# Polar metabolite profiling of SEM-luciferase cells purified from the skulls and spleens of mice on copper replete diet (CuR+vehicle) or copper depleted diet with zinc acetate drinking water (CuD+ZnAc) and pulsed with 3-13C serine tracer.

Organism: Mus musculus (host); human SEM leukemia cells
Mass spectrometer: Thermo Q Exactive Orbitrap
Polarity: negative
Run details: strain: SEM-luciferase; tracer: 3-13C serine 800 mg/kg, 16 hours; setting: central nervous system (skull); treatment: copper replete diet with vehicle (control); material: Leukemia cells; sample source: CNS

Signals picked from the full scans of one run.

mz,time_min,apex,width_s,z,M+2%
215.998,13.05,2.8e5,18,-,-
140.983,13.05,1.9e5,23,-,-
195.031,13.05,1.4e5,57,-,-
243.015,13.05,1.2e5,9,-,-
238.021,13.05,1.1e5,29,-,-
219.015,13.07,3.0e5,20,-,-
475.050,13.07,2.8e5,14,-,-
194.047,13.07,1.1e5,69,-,-
453.068,13.09,3.5e6,14,1,4
142.999,13.09,2.1e6,26,1,-
265.021,13.09,2.7e5,50,-,-
281.016,13.09,1.4e5,61,-,-
226.030,13.11,2.8e6,13,2,-
124.988,13.11,5.8e5,14,-,-
197.979,13.11,3.1e5,46,-,-
175.019,13.11,1.8e5,25,-,-
265.057,13.11,1.5e5,13,-,-
591.086,13.13,1.4e5,20,-,-
101.025,13.15,3.8e6,6,-,-
313.005,13.15,5.0e5,86,-,-
311.881,13.15,1.3e5,32,-,-
208.987,13.15,1.3e5,50,-,-
175.018,13.17,2.2e5,53,-,-
391.034,13.19,3.9e5,41,-,-
125.901,13.19,2.9e5,22,-,-
361.043,13.19,2.8e5,19,-,-
153.992,13.19,1.9e5,34,-,-
215.021,13.19,1.5e5,61,-,-
312.009,13.19,1.3e5,90,-,-
144.976,13.19,1.1e5,35,-,-
123.999,13.21,3.1e6,6,-,-
191.011,13.21,1.5e5,41,-,-
94.030,13.21,1.2e5,33,-,-
293.053,13.21,1.1e5,27,-,-
145.015,13.23,2.5e6,20,1,-
396.972,13.23,2.0e5,33,-,-
299.881,13.23,1.6e5,40,-,-
142.015,13.23,1.2e5,21,-,-
101.025,13.25,4.0e6,8,-,-
80.965,13.25,1.8e6,23,-,-
